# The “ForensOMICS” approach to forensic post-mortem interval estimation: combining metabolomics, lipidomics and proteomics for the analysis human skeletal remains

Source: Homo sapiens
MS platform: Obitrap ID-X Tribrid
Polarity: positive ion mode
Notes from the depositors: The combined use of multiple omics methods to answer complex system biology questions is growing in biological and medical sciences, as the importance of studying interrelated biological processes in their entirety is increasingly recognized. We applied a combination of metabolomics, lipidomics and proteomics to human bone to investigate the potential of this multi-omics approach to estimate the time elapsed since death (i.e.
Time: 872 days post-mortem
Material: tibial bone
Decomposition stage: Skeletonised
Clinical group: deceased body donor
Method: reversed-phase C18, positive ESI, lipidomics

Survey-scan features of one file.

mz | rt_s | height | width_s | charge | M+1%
953.6704 | 227 | 9.6e5 | 2 | - | -
1014.7775 | 227 | 9.4e5 | 12 | - | -
777.5771 | 227 | 9.4e5 | 3 | 1 | 61
631.4929 | 227 | 8.9e5 | 9 | - | -
969.6635 | 227 | 8.6e5 | 2 | - | -
1007.7030 | 227 | 8.5e5 | 9 | - | -
831.5955 | 227 | 8.2e5 | 12 | - | -
1033.7144 | 227 | 8.2e5 | 9 | - | -
990.7221 | 227 | 8.2e5 | 14 | 1 | 68
796.5472 | 227 | 8.1e5 | 6 | - | -
988.7612 | 227 | 7.9e5 | 6 | 1 | 46
842.6327 | 227 | 7.9e5 | 12 | 1 | 63
638.4994 | 227 | 7.6e5 | 7 | - | -
870.6275 | 227 | 7.5e5 | 12 | - | -
643.4540 | 227 | 7.1e5 | 7 | - | -
877.5991 | 227 | 7.1e5 | 3 | - | -
724.5359 | 227 | 7.0e5 | 12 | - | -
909.6461 | 227 | 7.0e5 | 5 | - | -
884.6422 | 227 | 6.9e5 | 13 | - | -
805.5780 | 227 | 6.9e5 | 6 | - | -
866.6323 | 227 | 6.7e5 | 10 | - | -
910.6575 | 227 | 6.5e5 | 9 | - | -
822.6081 | 227 | 6.4e5 | 16 | - | -
935.6427 | 227 | 6.4e5 | 7 | - | -
1023.7034 | 227 | 6.2e5 | 5 | - | -
875.5829 | 227 | 6.1e5 | 9 | 1 | 66
796.5923 | 227 | 5.7e5 | 10 | - | -
706.5281 | 227 | 5.6e5 | 13 | - | -
859.5894 | 229 | 1.6e6 | 11 | 1 | 49
972.7689 | 229 | 1.3e6 | 7 | 1 | 46
789.5478 | 229 | 6.9e5 | 13 | - | -
705.5265 | 229 | 5.8e5 | 12 | - | -
819.5949 | 230 | 2.3e6 | 9 | 1 | 75
728.5886 | 230 | 2.3e6 | 6 | 1 | 44
671.4857 | 230 | 2.3e6 | 9 | 1 | 53
843.5893 | 230 | 1.7e6 | 16 | - | -
828.6177 | 230 | 1.6e6 | 14 | 1 | 56
1001.7260 | 230 | 1.5e6 | 13 | 1 | 83
1019.7359 | 230 | 1.5e6 | 8 | 1 | 64
996.7680 | 230 | 1.4e6 | 15 | - | -
487.3611 | 230 | 1.4e6 | 5 | - | -
371.3163 | 230 | 1.4e6 | 5 | - | -
815.5636 | 230 | 1.4e6 | 8 | 1 | 57
531.3869 | 230 | 1.4e6 | 3 | 1 | 31
975.7119 | 230 | 1.3e6 | 8 | 1 | 37
999.7099 | 230 | 1.3e6 | 5 | 1 | 61
833.5734 | 230 | 1.3e6 | 9 | 1 | 53
691.5113 | 230 | 1.3e6 | 10 | 1 | 46
855.6367 | 230 | 1.2e6 | 13 | - | -
733.5468 | 230 | 1.2e6 | 5 | - | -
575.4133 | 230 | 1.2e6 | 3 | - | -
1017.7202 | 230 | 1.1e6 | 10 | 1 | 58
862.6076 | 230 | 1.1e6 | 7 | 1 | 32
443.3349 | 230 | 1.0e6 | 5 | - | -
887.6170 | 230 | 9.8e5 | 7 | 1 | 63
619.4394 | 230 | 9.7e5 | 3 | - | -
818.5839 | 230 | 9.5e5 | 9 | - | -
473.3453 | 230 | 9.1e5 | 5 | - | -
784.5920 | 230 | 9.0e5 | 10 | 1 | 64
984.7288 | 230 | 9.0e5 | 11 | 1 | 96
965.7116 | 230 | 8.7e5 | 10 | - | -
998.7051 | 230 | 8.5e5 | 9 | - | -
808.5927 | 230 | 8.4e5 | 13 | 1 | 50
970.7526 | 230 | 8.4e5 | 12 | 1 | 65
982.7128 | 230 | 8.3e5 | 7 | - | -
1041.7220 | 230 | 8.2e5 | 5 | - | -
1013.6902 | 230 | 8.2e5 | 5 | 1 | 68
517.3712 | 230 | 8.2e5 | 5 | - | -
1013.7672 | 230 | 8.1e5 | 13 | - | -
1028.7566 | 230 | 8.1e5 | 9 | - | -
989.6856 | 230 | 7.9e5 | 5 | - | -
831.5578 | 230 | 7.8e5 | 10 | - | -
429.3191 | 230 | 7.7e5 | 4 | - | -
868.6483 | 230 | 7.6e5 | 17 | - | -
987.7499 | 230 | 7.6e5 | 13 | - | -
667.5334 | 230 | 7.1e5 | 14 | - | -
393.2103 | 230 | 7.1e5 | 8 | - | -
847.5887 | 230 | 6.9e5 | 9 | 1 | 60
971.6781 | 230 | 6.9e5 | 14 | - | -
782.5765 | 230 | 6.8e5 | 15 | 1 | 52
561.3973 | 230 | 6.7e5 | 4 | - | -
605.4235 | 230 | 6.6e5 | 4 | - | -
1035.7323 | 230 | 6.4e5 | 9 | - | -
649.5014 | 230 | 6.3e5 | 12 | - | -
707.4925 | 230 | 6.1e5 | 5 | - | -
798.5636 | 230 | 6.1e5 | 10 | - | -
840.6170 | 230 | 5.8e5 | 13 | - | -
940.7062 | 230 | 5.7e5 | 16 | - | -
998.7839 | 231 | 1.4e6 | 10 | - | -
551.3917 | 231 | 1.1e6 | 8 | 1 | 39
399.3087 | 231 | 7.4e5 | 6 | - | -
812.6233 | 232 | 1.6e6 | 13 | - | -
647.4855 | 232 | 1.6e6 | 11 | 1 | 37
836.5889 | 232 | 1.4e6 | 16 | - | -
1012.7630 | 232 | 1.2e6 | 14 | - | -
663.4804 | 232 | 7.6e5 | 12 | - | -
841.5787 | 232 | 6.1e5 | 10 | - | -
546.4362 | 232 | 6.1e5 | 8 | - | -
664.5151 | 232 | 6.0e5 | 12 | - | -
853.6212 | 232 | 5.6e5 | 11 | - | -
367.3367 | 233 | 2.7e6 | 8 | 1 | 37
814.6390 | 233 | 2.1e6 | 9 | 1 | 54
810.6080 | 233 | 2.0e6 | 9 | 1 | 52
830.6330 | 233 | 1.8e6 | 10 | - | -
642.5301 | 233 | 1.3e6 | 9 | 1 | 54
836.6239 | 233 | 1.1e6 | 18 | - | -
1026.7409 | 233 | 1.1e6 | 7 | - | -
997.7724 | 233 | 1.0e6 | 11 | - | -
826.6021 | 233 | 1.0e6 | 12 | 1 | 55
999.7879 | 233 | 9.7e5 | 9 | - | -
858.6627 | 233 | 8.2e5 | 7 | - | -
1011.7510 | 233 | 7.7e5 | 13 | - | -
773.5522 | 233 | 6.9e5 | 5 | - | -
669.4704 | 233 | 6.6e5 | 8 | - | -
864.6194 | 233 | 6.6e5 | 16 | - | -
914.6903 | 233 | 5.6e5 | 13 | 1 | 79
841.6575 | 233 | 1.2e6 | 15 | - | -
840.6541 | 235 | 2.2e6 | 14 | - | -
838.6386 | 235 | 2.2e6 | 16 | 1 | 52
845.6106 | 235 | 2.0e6 | 10 | - | -
684.5629 | 235 | 1.8e6 | 5 | 1 | 38
401.3419 | 235 | 1.2e6 | 6 | - | -
823.6550 | 235 | 1.1e6 | 4 | 1 | 66
842.6684 | 235 | 8.5e5 | 7 | - | -
671.5647 | 235 | 7.5e5 | 8 | - | -
837.6268 | 235 | 6.8e5 | 10 | - | -
798.6077 | 235 | 6.4e5 | 18 | - | -
844.5914 | 235 | 6.2e5 | 5 | - | -
675.5156 | 235 | 5.9e5 | 11 | - | -
1168.8492 | 237 | 2.0e6 | 2 | - | -
994.7523 | 237 | 1.9e6 | 21 | 1 | 56
1124.8226 | 237 | 1.8e6 | 3 | - | -
656.5091 | 237 | 1.5e6 | 12 | 1 | 36
697.5801 | 237 | 1.5e6 | 10 | - | -
1184.8436 | 237 | 1.5e6 | 3 | 1 | 56
1037.7720 | 237 | 1.4e6 | 3 | 1 | 76
882.6648 | 237 | 1.4e6 | 29 | 1 | 65
868.6861 | 237 | 1.3e6 | 7 | 1 | 52
1081.7996 | 237 | 1.3e6 | 3 | - | -
1140.8179 | 237 | 1.3e6 | 3 | - | -
966.7210 | 237 | 1.2e6 | 16 | - | -
1009.7360 | 237 | 1.1e6 | 16 | - | -
846.6149 | 237 | 1.1e6 | 11 | - | -
983.7162 | 237 | 1.0e6 | 12 | - | -
772.5483 | 237 | 1.0e6 | 9 | - | -
661.4647 | 237 | 9.9e5 | 4 | - | -
864.6545 | 237 | 8.8e5 | 11 | - | -
973.6953 | 237 | 8.8e5 | 5 | - | -
1024.7978 | 237 | 7.9e5 | 3 | 1 | 46
924.1394 | 237 | 7.7e5 | 7 | 2 | 64
1097.7949 | 237 | 7.3e5 | 5 | - | -
955.6837 | 237 | 7.1e5 | 2 | - | -
1023.7883 | 237 | 7.1e5 | 6 | - | -
731.4588 | 237 | 7.0e5 | 4 | - | -
689.5216 | 237 | 6.6e5 | 3 | - | -
957.7005 | 237 | 6.3e5 | 10 | - | -
924.7120 | 237 | 5.7e5 | 26 | 1 | 54
836.0867 | 243 | 2.7e6 | 3 | 1 | 31
640.5358 | 243 | 2.7e6 | 4 | 1 | 38
646.4687 | 243 | 2.4e6 | 3 | - | -
368.4256 | 243 | 2.1e6 | 6 | 1 | 35
879.6112 | 243 | 2.0e6 | 3 | 2 | 108
534.3706 | 243 | 1.9e6 | 2 | 1 | 34
644.4942 | 243 | 1.6e6 | 3 | 1 | 28
844.0838 | 243 | 1.6e6 | 3 | - | -
624.4555 | 243 | 1.6e6 | 5 | - | -
602.4427 | 243 | 1.4e6 | 5 | - | -
508.4572 | 243 | 1.3e6 | 6 | 1 | 34
836.5874 | 243 | 1.3e6 | 6 | 2 | 63
727.0251 | 243 | 1.3e6 | 3 | - | -
749.0378 | 243 | 1.2e6 | 6 | - | -
580.4295 | 243 | 1.1e6 | 11 | - | -
698.5902 | 243 | 1.0e6 | 9 | 1 | 38
660.9860 | 243 | 1.0e6 | 12 | - | -
598.0857 | 243 | 9.8e5 | 3 | - | -
378.3586 | 243 | 9.7e5 | 3 | - | -
865.5955 | 243 | 9.6e5 | 3 | 2 | 145
665.4193 | 243 | 9.5e5 | 3 | 2 | 56
422.3846 | 243 | 9.4e5 | 3 | - | -
687.4803 | 243 | 9.4e5 | 10 | 1 | 41
659.5132 | 243 | 9.4e5 | 3 | - | -
687.4323 | 243 | 9.2e5 | 3 | - | -
800.5614 | 243 | 9.1e5 | 3 | - | -
452.3952 | 243 | 8.9e5 | 10 | - | -
902.6290 | 243 | 8.9e5 | 3 | - | -
728.5890 | 243 | 8.8e5 | 3 | - | -
775.9862 | 243 | 8.6e5 | 3 | - | -
636.4460 | 243 | 8.6e5 | 2 | - | -
888.1101 | 243 | 8.6e5 | 6 | - | -
731.4584 | 243 | 8.5e5 | 5 | 2 | 102
524.7087 | 243 | 8.4e5 | 6 | - | -
1022.7841 | 243 | 8.3e5 | 5 | - | -
466.4107 | 243 | 8.2e5 | 6 | - | -
735.0225 | 243 | 7.9e5 | 9 | - | -
643.4061 | 243 | 7.7e5 | 11 | - | -
651.1210 | 243 | 7.7e5 | 13 | - | -
666.1308 | 243 | 7.6e5 | 3 | - | -
612.4268 | 243 | 7.4e5 | 3 | - | -
489.3133 | 243 | 7.3e5 | 5 | - | -
709.9470 | 243 | 7.3e5 | 5 | - | -
